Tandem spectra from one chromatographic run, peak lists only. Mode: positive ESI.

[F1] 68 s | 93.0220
mz, Abundance
62.9284, 1.00
64.9266, 0.49
65.0376, 0.12
67.0542, 0.13
67.9339, 0.06
72.9368, 0.08
77.0387, 0.19
79.0539, 0.16
80.0498, 0.06
81.0693, 0.19
84.0804, 0.06
89.0587, 0.08
90.9767, 0.18
91.0540, 0.14

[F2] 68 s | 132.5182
mz, Abundance
62.9286, 1.00
64.9269, 0.46
65.0385, 0.07
67.0532, 0.15
67.9341, 0.07
70.0647, 0.07
72.9361, 0.11
77.0381, 0.18
79.0539, 0.10
81.0689, 0.13
84.0798, 0.12
90.9762, 0.16
91.0532, 0.13
102.0904, 0.26

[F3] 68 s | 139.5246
mz, Abundance
62.9285, 1.00
64.9267, 0.42
67.0534, 0.10
72.9356, 0.10
77.0383, 0.25
79.0540, 0.11
81.0689, 0.12
84.0801, 0.12
90.9756, 0.07
91.0539, 0.15
93.0686, 0.07
102.0903, 0.23
105.0694, 0.11
123.1158, 0.09

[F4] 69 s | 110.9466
mz, Abundance
62.9287, 1.00
64.9268, 0.47
65.0380, 0.09
67.0531, 0.09
69.0683, 0.09
72.9365, 0.11
77.0375, 0.17
79.0538, 0.17
81.0696, 0.19
84.0805, 0.09
90.9752, 0.09
91.0537, 0.13
95.0847, 0.08
102.0909, 0.17

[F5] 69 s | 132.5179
mz, Abundance
62.9284, 1.00
64.9266, 0.35
65.0368, 0.07
67.0533, 0.21
73.0280, 0.07
77.0384, 0.24
78.0441, 0.06
79.0534, 0.14
81.0693, 0.17
84.0807, 0.10
90.9763, 0.09
91.0535, 0.15
102.0910, 0.16
105.0694, 0.07

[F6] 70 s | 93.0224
mz, Abundance
62.9286, 1.00
64.9269, 0.43
65.0388, 0.05
67.0540, 0.07
72.9360, 0.06
77.0381, 0.28
79.0535, 0.06
81.0692, 0.11
84.0802, 0.10
87.0428, 0.06
89.0592, 0.06
90.9754, 0.14
91.0541, 0.15

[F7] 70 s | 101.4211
mz, Abundance
62.9284, 1.00
64.9265, 0.40
65.0385, 0.07
67.0540, 0.12
69.0329, 0.05
71.0500, 0.06
72.9364, 0.08
77.0381, 0.21
81.0692, 0.09
84.0798, 0.07
90.9755, 0.11
91.0532, 0.07
95.0859, 0.05
99.0440, 0.05

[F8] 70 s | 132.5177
mz, Abundance
62.9286, 1.00
64.9268, 0.32
67.0534, 0.10
71.9291, 0.06
72.9364, 0.06
77.0377, 0.22
79.0537, 0.17
81.0696, 0.13
84.0788, 0.06
90.9764, 0.07
91.0534, 0.12
102.0915, 0.16
107.0486, 0.07
123.1154, 0.10

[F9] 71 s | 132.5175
mz, Abundance
62.9286, 1.00
64.9268, 0.29
65.0377, 0.08
67.0538, 0.09
77.0382, 0.21
79.0537, 0.11
81.0690, 0.09
84.0799, 0.08
90.9752, 0.07
91.0525, 0.08
95.0836, 0.05
102.0906, 0.08
107.0481, 0.07
123.1150, 0.06

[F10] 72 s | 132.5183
mz, Abundance
62.9286, 1.00
64.9269, 0.41
65.0381, 0.08
67.0537, 0.11
69.0681, 0.07
72.9361, 0.08
77.0379, 0.23
79.0534, 0.14
81.0698, 0.09
84.0803, 0.07
90.9760, 0.14
91.0528, 0.14
102.0899, 0.11
123.1156, 0.09

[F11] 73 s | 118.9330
mz, Abundance
62.9286, 1.00
64.9269, 0.36
67.0533, 0.09
71.9285, 0.09
72.9367, 0.07
73.0284, 0.06
77.0382, 0.26
79.0539, 0.13
80.0490, 0.08
81.0696, 0.16
89.0596, 0.08
90.9763, 0.13
95.0858, 0.09
102.0910, 0.12

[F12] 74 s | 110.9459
mz, Abundance
62.9286, 1.00
64.9270, 0.50
65.0378, 0.10
67.0538, 0.06
71.9294, 0.07
72.9364, 0.07
77.0381, 0.25
79.0540, 0.11
81.0687, 0.12
90.9760, 0.06
91.0537, 0.09
93.0701, 0.05
95.0858, 0.07
102.0915, 0.06

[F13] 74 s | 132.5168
mz, Abundance
62.9286, 1.00
64.9272, 0.39
65.0382, 0.11
67.0538, 0.15
72.9368, 0.06
73.0277, 0.06
77.0381, 0.22
79.0535, 0.12
81.0685, 0.13
90.9763, 0.15
91.0539, 0.10
105.0684, 0.05
106.9507, 0.06
123.1164, 0.06

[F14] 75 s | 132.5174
mz, Abundance
62.9288, 1.00
64.9268, 0.38
65.0381, 0.09
67.0535, 0.10
71.9288, 0.05
72.9356, 0.11
77.0383, 0.32
79.0536, 0.18
80.9469, 0.06
81.0686, 0.14
84.0804, 0.10
90.9757, 0.13
91.0544, 0.09
102.0906, 0.12

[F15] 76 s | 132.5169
mz, Abundance
62.9286, 1.00
64.9263, 0.40
65.0378, 0.07
67.0541, 0.09
72.9374, 0.06
77.0374, 0.18
79.0537, 0.14
81.0687, 0.13
84.0796, 0.09
89.0589, 0.07
90.9765, 0.12
91.0543, 0.16
102.0906, 0.10
123.1153, 0.11

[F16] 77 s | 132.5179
mz, Abundance
62.9285, 1.00
64.9267, 0.43
65.0379, 0.06
67.0533, 0.08
72.9362, 0.08
77.0381, 0.22
79.0537, 0.07
81.0686, 0.07
84.0798, 0.08
90.9761, 0.10
91.0527, 0.10
102.0901, 0.10
112.8977, 0.06
123.1152, 0.06

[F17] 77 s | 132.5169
mz, Abundance
62.9287, 1.00
64.9265, 0.39
65.0375, 0.10
67.0532, 0.14
72.9366, 0.07
73.0283, 0.07
77.0378, 0.24
79.0535, 0.08
81.0688, 0.11
84.0800, 0.11
89.0592, 0.07
90.9760, 0.12
91.0526, 0.09
102.0913, 0.08

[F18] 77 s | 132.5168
mz, Abundance
62.9284, 1.00
64.9268, 0.51
65.0371, 0.08
67.0529, 0.06
72.9365, 0.07
77.0385, 0.29
79.0536, 0.10
81.0687, 0.09
84.0798, 0.12
89.0590, 0.08
90.9766, 0.14
91.0536, 0.13
102.0913, 0.13
123.1163, 0.08

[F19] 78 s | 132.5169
mz, Abundance
62.9286, 1.00
64.9267, 0.44
67.0536, 0.10
70.0643, 0.05
72.9370, 0.05
77.0383, 0.23
79.0539, 0.07
81.0692, 0.09
84.0800, 0.12
89.0586, 0.08
90.9764, 0.09
91.0545, 0.10
102.0904, 0.07
123.1155, 0.06

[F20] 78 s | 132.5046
mz, Abundance
62.9226, 1.00
64.9202, 0.41
65.0320, 0.07
67.0473, 0.08
71.9220, 0.08
77.0308, 0.19
79.0459, 0.15
81.0615, 0.10
84.0730, 0.09
89.0505, 0.07
90.9668, 0.11
91.0450, 0.14
95.0766, 0.06
102.0823, 0.07

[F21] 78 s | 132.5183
mz, Abundance
62.9287, 1.00
64.9270, 0.47
65.0377, 0.08
67.0536, 0.10
72.9364, 0.09
73.0276, 0.07
77.0380, 0.18
79.0548, 0.12
81.0694, 0.11
84.0809, 0.06
89.0593, 0.06
90.9760, 0.13
91.0541, 0.18
102.0899, 0.09

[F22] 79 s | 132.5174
mz, Abundance
62.9287, 1.00
64.9267, 0.44
65.0376, 0.12
67.0534, 0.11
69.0697, 0.07
72.9363, 0.07
77.0381, 0.26
79.0534, 0.15
81.0700, 0.15
84.0809, 0.06
90.9764, 0.10
91.0537, 0.13
95.0847, 0.09
102.0904, 0.06

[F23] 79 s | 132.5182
mz, Abundance
62.9286, 1.00
64.9269, 0.41
65.0386, 0.13
67.0538, 0.12
72.9358, 0.06
77.0384, 0.30
79.0539, 0.12
81.0695, 0.11
84.0798, 0.11
89.0589, 0.07
90.9764, 0.12
91.0540, 0.15
93.0693, 0.06
102.0908, 0.07

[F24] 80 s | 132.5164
mz, Abundance
62.9283, 1.00
64.9266, 0.44
67.0531, 0.11
77.0378, 0.18
79.0544, 0.15
81.0700, 0.10
84.0801, 0.11
89.0590, 0.07
90.9754, 0.09
91.0540, 0.13
93.0665, 0.06
102.0908, 0.08
107.0480, 0.08
123.1154, 0.12

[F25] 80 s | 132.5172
mz, Abundance
62.9287, 1.00
64.9269, 0.44
65.0389, 0.07
67.0528, 0.14
70.0644, 0.07
71.9288, 0.07
73.0289, 0.07
77.0385, 0.38
79.0526, 0.13
81.0690, 0.14
84.0803, 0.09
90.9760, 0.14
91.0533, 0.12
102.0910, 0.07

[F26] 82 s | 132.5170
mz, Abundance
62.9286, 1.00
64.9266, 0.41
65.0387, 0.09
67.0529, 0.07
73.0282, 0.06
77.0379, 0.20
79.0540, 0.06
81.0685, 0.10
84.0797, 0.07
84.9592, 0.06
89.0599, 0.06
90.9751, 0.11
91.0536, 0.08
99.0419, 0.05

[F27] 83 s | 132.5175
mz, Abundance
62.9285, 1.00
64.9269, 0.43
67.0543, 0.09
69.0316, 0.08
72.9367, 0.11
77.0378, 0.22
79.0534, 0.10
81.0701, 0.15
84.0807, 0.08
90.9765, 0.11
91.0537, 0.15
102.0918, 0.08
105.0686, 0.07
115.0529, 0.07

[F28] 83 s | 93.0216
mz, Abundance
62.9286, 1.00
64.9268, 0.42
65.0378, 0.08
67.0531, 0.11
71.0488, 0.04
73.0281, 0.04
77.0379, 0.24
79.0540, 0.11
81.0693, 0.07
84.0798, 0.09
89.0578, 0.05
90.9763, 0.10
91.0539, 0.12

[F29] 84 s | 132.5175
mz, Abundance
62.9286, 1.00
64.9268, 0.39
67.0544, 0.06
72.9369, 0.08
77.0381, 0.30
79.0540, 0.11
81.0692, 0.07
84.0806, 0.06
90.9753, 0.12
91.0529, 0.11
93.0675, 0.08
97.0645, 0.06
102.0904, 0.07
105.0699, 0.06

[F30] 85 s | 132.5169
mz, Abundance
62.9286, 1.00
64.9268, 0.40
65.0375, 0.14
67.0533, 0.13
71.9289, 0.07
73.0276, 0.07
77.0378, 0.18
79.0540, 0.07
81.0707, 0.14
83.0473, 0.07
89.0589, 0.07
90.9761, 0.12
91.0546, 0.13
102.0914, 0.09

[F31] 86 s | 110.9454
mz, Abundance
62.9284, 1.00
64.9265, 0.44
65.0387, 0.08
67.0542, 0.07
69.0691, 0.08
72.9369, 0.07
77.0385, 0.25
79.0527, 0.07
81.0684, 0.10
84.0800, 0.10
90.9759, 0.14
91.0524, 0.11
93.0682, 0.07
102.0902, 0.07

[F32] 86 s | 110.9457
mz, Abundance
62.9284, 1.00
64.9268, 0.45
67.0538, 0.10
72.9369, 0.06
73.0285, 0.06
77.0383, 0.30
79.0539, 0.16
81.0696, 0.12
84.0802, 0.08
90.9762, 0.08
91.0538, 0.08
93.0703, 0.06
102.0904, 0.07
107.0481, 0.06

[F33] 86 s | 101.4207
mz, Abundance
62.9286, 1.00
64.9268, 0.42
65.0384, 0.08
67.0536, 0.10
69.0695, 0.05
72.9360, 0.05
77.0381, 0.19
79.0530, 0.13
80.0497, 0.06
81.0691, 0.12
89.0587, 0.06
90.9762, 0.12
91.0533, 0.16

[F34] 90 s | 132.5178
mz, Abundance
62.9286, 1.00
64.9271, 0.46
67.0539, 0.09
69.0682, 0.08
77.0383, 0.23
79.0523, 0.09
80.0484, 0.06
81.0693, 0.13
84.0793, 0.11
90.9760, 0.13
91.0533, 0.16
93.0688, 0.09
102.0911, 0.07
105.0691, 0.06

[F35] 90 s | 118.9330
mz, Abundance
62.9284, 1.00
64.9266, 0.43
65.0381, 0.07
67.0539, 0.12
72.9373, 0.09
77.0382, 0.23
79.0533, 0.12
81.0689, 0.13
84.0804, 0.07
90.9760, 0.11
91.0542, 0.10
97.0632, 0.06
102.0899, 0.09
115.0531, 0.06

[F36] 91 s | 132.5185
mz, Abundance
62.9286, 1.00
64.9265, 0.46
65.0379, 0.12
67.0538, 0.11
71.9285, 0.05
77.0386, 0.28
79.0522, 0.08
81.0694, 0.09
84.0803, 0.07
89.0599, 0.06
90.9760, 0.10
91.0530, 0.15
102.0899, 0.05
123.1169, 0.06

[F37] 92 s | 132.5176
mz, Abundance
62.9285, 1.00
64.9270, 0.41
67.0538, 0.10
67.9337, 0.06
70.0654, 0.07
72.9359, 0.06
77.0383, 0.17
79.0539, 0.11
81.0695, 0.11
84.0799, 0.08
89.0579, 0.06
90.9762, 0.08
91.0527, 0.13
97.0651, 0.07

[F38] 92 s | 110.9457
mz, Abundance
62.9286, 1.00
64.9266, 0.43
65.0381, 0.08
67.0541, 0.09
69.0697, 0.05
71.9288, 0.05
72.9362, 0.05
77.0387, 0.20
79.0532, 0.11
81.0691, 0.13
90.9752, 0.09
91.0533, 0.09
102.0915, 0.07
105.0701, 0.05

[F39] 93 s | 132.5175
mz, Abundance
62.9285, 1.00
64.9271, 0.44
65.0375, 0.10
67.0545, 0.06
67.9339, 0.08
72.9378, 0.07
77.0376, 0.27
79.0536, 0.11
81.0689, 0.08
90.9760, 0.14
91.0538, 0.15
93.0679, 0.06
102.0894, 0.07
123.1169, 0.06

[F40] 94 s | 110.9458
mz, Abundance
62.9287, 1.00
64.9266, 0.50
65.0375, 0.11
67.0538, 0.13
67.9346, 0.06
71.9291, 0.07
77.0381, 0.30
79.0547, 0.18
80.0505, 0.07
81.0700, 0.08
89.0592, 0.07
90.9755, 0.12
91.0527, 0.10
102.0915, 0.13

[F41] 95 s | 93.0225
mz, Abundance
62.9286, 1.00
64.9269, 0.40
65.0380, 0.05
67.0540, 0.10
72.9368, 0.07
77.0381, 0.26
79.0539, 0.13
81.0693, 0.10
84.0800, 0.06
89.0596, 0.07
90.9764, 0.12
91.0536, 0.14

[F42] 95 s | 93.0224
mz, Abundance
62.9286, 1.00
64.9266, 0.46
65.0390, 0.07
67.0538, 0.10
72.9371, 0.06
73.0277, 0.05
77.0377, 0.16
79.0536, 0.14
81.0700, 0.11
84.0795, 0.06
84.9588, 0.06
89.0583, 0.07
90.9759, 0.10
91.0543, 0.12

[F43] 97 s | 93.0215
mz, Abundance
62.9286, 1.00
64.9267, 0.43
65.0377, 0.09
67.0538, 0.08
72.9373, 0.07
77.0384, 0.24
79.0529, 0.10
81.0687, 0.14
84.0812, 0.08
90.9763, 0.09
91.0542, 0.14

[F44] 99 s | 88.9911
mz, Abundance
62.9286, 1.00
64.9268, 0.39
65.0379, 0.08
67.0551, 0.06
71.9293, 0.04
72.9360, 0.07
77.0380, 0.23
78.0412, 0.05
79.0529, 0.09
80.0502, 0.05
81.0686, 0.08
84.0812, 0.06

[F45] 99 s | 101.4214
mz, Abundance
62.9285, 1.00
64.9268, 0.44
67.0539, 0.12
71.9291, 0.07
72.9364, 0.09
77.0386, 0.23
79.0527, 0.09
81.0685, 0.05
84.0805, 0.13
89.0598, 0.05
90.9755, 0.12
91.0538, 0.11
93.0685, 0.07
95.0847, 0.07

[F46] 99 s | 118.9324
mz, Abundance
62.9286, 1.00
64.9273, 0.42
65.0374, 0.12
67.0523, 0.11
69.0703, 0.07
70.0648, 0.05
77.0380, 0.22
79.0540, 0.10
81.0696, 0.07
84.0806, 0.06
89.0598, 0.06
90.9760, 0.10
91.0542, 0.11
102.0915, 0.07

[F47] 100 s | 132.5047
mz, Abundance
62.9229, 1.00
64.9205, 0.44
65.0320, 0.10
67.0477, 0.15
72.9299, 0.10
77.0313, 0.24
79.0462, 0.11
81.0619, 0.08
84.0727, 0.08
90.9672, 0.08
91.0457, 0.10
102.0812, 0.07
107.0391, 0.06
123.1025, 0.06

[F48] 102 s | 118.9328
mz, Abundance
62.9286, 1.00
64.9269, 0.35
65.0379, 0.08
67.0528, 0.09
72.9359, 0.07
73.0281, 0.09
77.0385, 0.23
79.0536, 0.12
81.0697, 0.09
84.0795, 0.06
89.0596, 0.06
90.9761, 0.11
91.0530, 0.15
105.0693, 0.05

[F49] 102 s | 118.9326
mz, Abundance
62.9287, 1.00
64.9271, 0.41
65.0379, 0.10
67.0532, 0.11
69.0696, 0.06
70.0637, 0.06
72.9370, 0.10
77.0381, 0.22
79.0531, 0.12
81.0692, 0.09
89.0582, 0.07
90.9747, 0.10
91.0536, 0.12
102.0905, 0.06

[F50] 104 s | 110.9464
mz, Abundance
62.9285, 1.00
64.9268, 0.37
67.0537, 0.10
69.0703, 0.06
72.9366, 0.09
77.0386, 0.25
79.0537, 0.09
80.0497, 0.08
81.0698, 0.07
84.0798, 0.07
89.0603, 0.09
90.9763, 0.08
91.0537, 0.12
105.0689, 0.08

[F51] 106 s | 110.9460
mz, Abundance
62.9286, 1.00
64.9269, 0.55
65.0381, 0.12
67.0543, 0.08
72.9361, 0.12
77.0382, 0.28
79.0542, 0.18
81.0696, 0.17
84.0801, 0.10
84.9592, 0.07
90.9752, 0.13
91.0540, 0.15
95.0850, 0.06
105.0681, 0.06

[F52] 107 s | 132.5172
mz, Abundance
62.9286, 1.00
64.9271, 0.39
65.0385, 0.09
67.0542, 0.15
71.9293, 0.05
77.0383, 0.27
79.0541, 0.14
81.0698, 0.15
89.0594, 0.06
90.9760, 0.15
91.0539, 0.14
102.0904, 0.06
107.0470, 0.06
123.1149, 0.06

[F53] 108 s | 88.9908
mz, Abundance
62.9285, 1.00
64.9270, 0.39
65.0382, 0.11
67.0546, 0.10
67.9350, 0.06
72.9363, 0.06
77.0384, 0.23
79.0536, 0.15
81.0693, 0.06
84.0802, 0.07

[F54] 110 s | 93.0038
mz, Abundance
62.9286, 1.00
64.9268, 0.38
65.0381, 0.11
67.0537, 0.12
67.9342, 0.05
70.0648, 0.05
77.0379, 0.28
79.0537, 0.15
81.0699, 0.11
84.0805, 0.07
89.0592, 0.08
90.9761, 0.10
91.0537, 0.13

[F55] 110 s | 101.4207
mz, Abundance
62.9286, 1.00
64.9269, 0.42
65.0382, 0.14
67.0532, 0.12
72.9370, 0.12
73.0276, 0.07
77.0381, 0.29
79.0536, 0.16
81.0694, 0.12
84.0807, 0.10
84.9593, 0.08
90.9764, 0.14
91.0530, 0.19
93.0698, 0.07

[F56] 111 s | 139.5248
mz, Abundance
62.9285, 1.00
64.9269, 0.44
65.0385, 0.11
67.0535, 0.12
72.9367, 0.07
73.0276, 0.09
77.0378, 0.24
79.0534, 0.17
81.0684, 0.12
89.0596, 0.12
90.9756, 0.12
91.0541, 0.16
102.0906, 0.08
105.0697, 0.07

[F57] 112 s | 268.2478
mz, Abundance
62.9286, 1.00
64.9267, 0.50
65.0379, 0.11
67.0530, 0.16
72.9372, 0.10
77.0382, 0.27
79.0540, 0.13
81.0692, 0.12
84.0801, 0.07
90.9755, 0.08
91.0539, 0.13
96.9223, 0.08
105.0684, 0.07
123.0801, 0.10

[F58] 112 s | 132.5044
mz, Abundance
62.9225, 1.00
64.9203, 0.44
65.0315, 0.07
67.0471, 0.10
70.0581, 0.06
77.0305, 0.22
79.0448, 0.10
81.0610, 0.13
84.0734, 0.08
90.9671, 0.13
91.0443, 0.13
102.0807, 0.08
123.0666, 0.07
123.1035, 0.08

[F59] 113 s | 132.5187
mz, Abundance
62.9287, 1.00
64.9267, 0.44
65.0378, 0.08
67.0536, 0.13
69.0693, 0.08
77.0378, 0.23
79.0540, 0.13
81.0694, 0.09
87.0428, 0.07
90.9762, 0.08
91.0532, 0.11
93.0696, 0.07
95.0852, 0.07
102.0918, 0.08

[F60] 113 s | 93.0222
mz, Abundance
62.9288, 1.00
63.0223, 0.05
64.9266, 0.32
65.0381, 0.08
67.0538, 0.11
67.9336, 0.06
77.0377, 0.23
79.0533, 0.12
81.0692, 0.16
83.0492, 0.05
84.0796, 0.07
89.0600, 0.10
90.9764, 0.07
91.0538, 0.17

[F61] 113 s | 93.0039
mz, Abundance
62.9286, 1.00
64.9268, 0.41
65.0388, 0.08
67.0535, 0.11
69.0698, 0.04
72.9377, 0.05
73.0283, 0.05
77.0387, 0.19
79.0544, 0.10
81.0696, 0.12
84.0797, 0.06
90.9771, 0.09
91.0534, 0.08

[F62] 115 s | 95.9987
mz, Abundance
62.9287, 1.00
64.9267, 0.37
65.0388, 0.08
67.0540, 0.13
71.9295, 0.08
72.9363, 0.08
73.0280, 0.06
77.0381, 0.31
79.0543, 0.20
80.0482, 0.07
81.0695, 0.14
87.0436, 0.06
90.9749, 0.08
91.0534, 0.17

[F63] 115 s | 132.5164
mz, Abundance
62.9285, 1.00
64.9267, 0.46
65.0378, 0.10
67.0538, 0.19
69.0695, 0.08
70.0648, 0.07
72.9360, 0.08
77.0377, 0.27
79.0542, 0.10
81.0691, 0.11
89.0593, 0.07
90.9765, 0.15
91.0533, 0.20
105.0689, 0.10

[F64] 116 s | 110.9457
mz, Abundance
62.9285, 1.00
64.9270, 0.37
65.0376, 0.09
67.0527, 0.13
71.9292, 0.07
72.9360, 0.08
77.0380, 0.27
79.0537, 0.14
81.0690, 0.12
89.0590, 0.08
90.9753, 0.10
91.0539, 0.17
93.0697, 0.08
102.0914, 0.09

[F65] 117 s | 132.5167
mz, Abundance
62.9286, 1.00
64.9265, 0.38
67.0537, 0.10
72.9361, 0.06
73.0277, 0.07
77.0385, 0.27
79.0536, 0.18
81.0688, 0.10
84.0800, 0.08
89.0596, 0.10
90.9761, 0.09
91.0537, 0.15
105.0679, 0.07
123.0788, 0.06

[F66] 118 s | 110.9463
mz, Abundance
62.9288, 1.00
64.9268, 0.50
65.0381, 0.11
67.0542, 0.13
69.0339, 0.07
72.9369, 0.12
73.0268, 0.09
77.0385, 0.25
79.0538, 0.17
81.0693, 0.18
90.9761, 0.11
91.0535, 0.19
93.0684, 0.08
105.0688, 0.10

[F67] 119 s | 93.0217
mz, Abundance
62.9285, 1.00
64.9267, 0.45
65.0375, 0.13
67.0534, 0.12
67.9349, 0.07
71.9295, 0.06
72.9356, 0.08
73.0272, 0.05
77.0383, 0.42
79.0544, 0.17
81.0700, 0.15
84.0799, 0.10
90.9757, 0.15
91.0536, 0.21

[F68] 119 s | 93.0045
mz, Abundance
62.9286, 1.00
64.9264, 0.37
65.0384, 0.08
67.0529, 0.10
71.9288, 0.07
72.9366, 0.07
77.0383, 0.26
79.0540, 0.13
81.0694, 0.11
84.0811, 0.06
87.0434, 0.08
89.0591, 0.07
90.9768, 0.17
91.0531, 0.13

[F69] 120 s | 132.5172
mz, Abundance
62.9287, 1.00
64.9264, 0.40
67.0529, 0.12
69.0692, 0.08
72.9369, 0.09
77.0377, 0.16
79.0543, 0.11
81.0700, 0.11
84.0809, 0.08
87.0428, 0.08
89.0590, 0.08
90.9754, 0.12
91.0535, 0.21
105.0685, 0.08

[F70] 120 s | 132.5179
mz, Abundance
62.9285, 1.00
64.9271, 0.53
65.0384, 0.12
67.0535, 0.13
71.9283, 0.07
73.0281, 0.10
77.0381, 0.29
79.0543, 0.23
81.0694, 0.12
89.0592, 0.08
90.9762, 0.12
91.0539, 0.14
102.0908, 0.11
123.0796, 0.07

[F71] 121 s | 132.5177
mz, Abundance
62.9287, 1.00
64.9268, 0.40
65.0383, 0.17
67.0527, 0.14
73.0275, 0.07
77.0381, 0.24
79.0533, 0.13
81.0698, 0.13
89.0595, 0.08
90.9758, 0.14
91.0540, 0.27
93.0686, 0.09
105.0692, 0.10
107.0483, 0.07

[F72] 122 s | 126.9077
mz, Abundance
62.9222, 1.00
64.9205, 0.40
65.0320, 0.09
67.0472, 0.23
77.0306, 0.33
79.0459, 0.22
81.0610, 0.16
84.0722, 0.11
87.0349, 0.09
89.0501, 0.11
90.9667, 0.10
91.0443, 0.12
95.0753, 0.10
123.0665, 0.10

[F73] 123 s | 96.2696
mz, Abundance
62.9284, 1.00
64.9267, 0.52
65.0382, 0.14
67.0542, 0.18
70.0643, 0.09
73.0285, 0.08
77.0382, 0.24
79.0540, 0.14
80.0491, 0.07
81.0692, 0.13
84.0810, 0.08
89.0599, 0.07
90.9756, 0.13
91.0532, 0.21

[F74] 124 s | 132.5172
mz, Abundance
62.9286, 1.00
64.9268, 0.43
65.0377, 0.10
67.0533, 0.21
69.0697, 0.11
77.0378, 0.29
79.0530, 0.15
81.0690, 0.09
84.0807, 0.10
89.0598, 0.12
90.9759, 0.15
91.0537, 0.21
102.0909, 0.09
123.1152, 0.08

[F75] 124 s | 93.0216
mz, Abundance
62.9284, 1.00
64.9266, 0.45
65.0386, 0.06
67.0535, 0.17
69.0330, 0.07
70.0656, 0.07
72.9366, 0.07
77.0384, 0.27
79.0536, 0.16
80.9480, 0.06
81.0685, 0.11
89.0591, 0.07
90.9760, 0.12
91.0541, 0.17

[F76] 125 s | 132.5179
mz, Abundance
62.9286, 1.00
64.9267, 0.40
65.0380, 0.14
67.0536, 0.20
69.0700, 0.07
77.0384, 0.27
79.0536, 0.15
80.9470, 0.06
81.0682, 0.09
90.9762, 0.10
91.0535, 0.12
93.0686, 0.07
105.0706, 0.08
123.0790, 0.07

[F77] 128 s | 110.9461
mz, Abundance
62.9286, 1.00
64.9269, 0.50
65.0382, 0.09
67.0540, 0.17
73.0281, 0.07
77.0385, 0.23
79.0535, 0.16
81.0695, 0.09
84.0803, 0.10
84.9595, 0.07
89.0596, 0.08
90.9760, 0.11
91.0539, 0.14
109.0650, 0.07

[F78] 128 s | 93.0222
mz, Abundance
62.9286, 1.00
64.9265, 0.35
65.0380, 0.10
67.0535, 0.10
72.9363, 0.07
77.0381, 0.32
79.0544, 0.19
81.0686, 0.10
84.0801, 0.09
84.9590, 0.06
87.0437, 0.07
89.0585, 0.10
90.9761, 0.14
91.0534, 0.13

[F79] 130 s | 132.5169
mz, Abundance
62.9286, 1.00
64.9269, 0.51
67.0536, 0.18
69.0690, 0.07
77.0379, 0.21
79.0542, 0.14
81.0685, 0.09
84.0784, 0.07
90.9761, 0.11
91.0537, 0.22
95.0857, 0.08
102.0898, 0.09
105.0681, 0.08
123.1150, 0.08

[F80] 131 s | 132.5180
mz, Abundance
62.9285, 1.00
64.9270, 0.52
67.0534, 0.20
69.0702, 0.08
77.0380, 0.25
79.0538, 0.16
80.0490, 0.08
81.0686, 0.13
84.0799, 0.10
90.9756, 0.08
91.0532, 0.19
93.0686, 0.09
102.0908, 0.10
123.1162, 0.08

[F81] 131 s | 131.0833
mz, Abundance
62.9233, 1.00
64.9211, 0.46
65.0323, 0.13
67.0473, 0.14
72.9304, 0.09
73.0217, 0.09
77.0315, 0.32
79.0468, 0.20
81.0620, 0.14
84.0729, 0.11
89.0515, 0.14
90.9680, 0.09
91.0454, 0.19
105.0611, 0.09

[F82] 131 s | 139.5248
mz, Abundance
62.9285, 1.00
64.9271, 0.41
65.0382, 0.12
67.0541, 0.08
77.0378, 0.33
79.0538, 0.12
81.0697, 0.16
89.0587, 0.10
90.9750, 0.10
91.0526, 0.13
93.0684, 0.07
95.0852, 0.07
102.0909, 0.13
107.0497, 0.09

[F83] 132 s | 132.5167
mz, Abundance
62.9285, 1.00
64.9267, 0.52
65.0386, 0.08
67.0533, 0.12
73.0276, 0.09
77.0378, 0.30
79.0540, 0.18
81.0692, 0.14
84.0802, 0.10
90.9754, 0.10
91.0531, 0.26
93.0687, 0.08
95.0840, 0.09
123.1160, 0.09

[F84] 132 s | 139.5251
mz, Abundance
62.9285, 1.00
64.9265, 0.47
67.0537, 0.13
73.0271, 0.10
77.0379, 0.23
79.0533, 0.21
81.0692, 0.16
84.0815, 0.10
89.0593, 0.11
90.9763, 0.17
91.0537, 0.26
93.0689, 0.09
105.0686, 0.08
123.1164, 0.11

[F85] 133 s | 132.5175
mz, Abundance
62.9287, 1.00
64.9267, 0.38
67.0536, 0.18
73.0280, 0.08
77.0381, 0.27
79.0538, 0.11
81.0692, 0.13
84.0802, 0.12
89.0592, 0.07
90.9758, 0.11
91.0529, 0.21
95.0858, 0.08
102.0904, 0.11
123.1163, 0.07

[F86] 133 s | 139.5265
mz, Abundance
62.9284, 1.00
64.9266, 0.48
65.0381, 0.11
67.0540, 0.14
73.0285, 0.11
77.0384, 0.27
79.0542, 0.17
81.0690, 0.12
89.0597, 0.16
90.9764, 0.11
91.0535, 0.17
102.0912, 0.09
107.0487, 0.11
123.1162, 0.13

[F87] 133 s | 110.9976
mz, Abundance
62.9288, 1.00
64.9268, 0.34
65.0380, 0.13
67.0536, 0.13
72.9365, 0.08
73.0275, 0.10
77.0383, 0.22
79.0532, 0.10
81.0700, 0.13
84.0808, 0.10
90.9761, 0.11
91.0531, 0.22
97.0645, 0.08
102.0901, 0.12

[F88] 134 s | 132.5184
mz, Abundance
62.9286, 1.00
64.9267, 0.54
65.0381, 0.13
67.0534, 0.14
73.0281, 0.13
77.0381, 0.33
79.0538, 0.14
81.0692, 0.16
87.0434, 0.12
89.0590, 0.10
90.9751, 0.10
91.0534, 0.26
102.0901, 0.10
107.0487, 0.10

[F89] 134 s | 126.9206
mz, Abundance
62.9285, 1.00
64.9267, 0.44
67.0536, 0.16
73.0278, 0.10
77.0382, 0.35
79.0539, 0.17
81.0688, 0.16
84.0799, 0.10
89.0583, 0.09
90.9767, 0.10
91.0544, 0.15
93.0688, 0.08
123.0805, 0.09
123.1159, 0.10

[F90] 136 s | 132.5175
mz, Abundance
62.9285, 1.00
64.9270, 0.38
65.0377, 0.10
67.0533, 0.10
73.0277, 0.08
77.0378, 0.29
79.0535, 0.18
81.0698, 0.13
84.0817, 0.08
89.0585, 0.09
90.9758, 0.14
91.0539, 0.17
93.0692, 0.08
105.0697, 0.08

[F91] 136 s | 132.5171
mz, Abundance
62.9285, 1.00
64.9267, 0.48
65.0388, 0.08
67.0537, 0.13
73.0268, 0.08
77.0385, 0.34
79.0535, 0.23
81.0694, 0.16
89.0598, 0.12
90.9754, 0.12
91.0532, 0.12
95.0839, 0.09
102.0905, 0.08
105.0695, 0.09

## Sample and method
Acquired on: 6540 Q-TOF LC/MS
Preparation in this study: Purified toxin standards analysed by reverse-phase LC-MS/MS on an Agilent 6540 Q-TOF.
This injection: material: azaspiracid AZA-6; run type: standard
Title: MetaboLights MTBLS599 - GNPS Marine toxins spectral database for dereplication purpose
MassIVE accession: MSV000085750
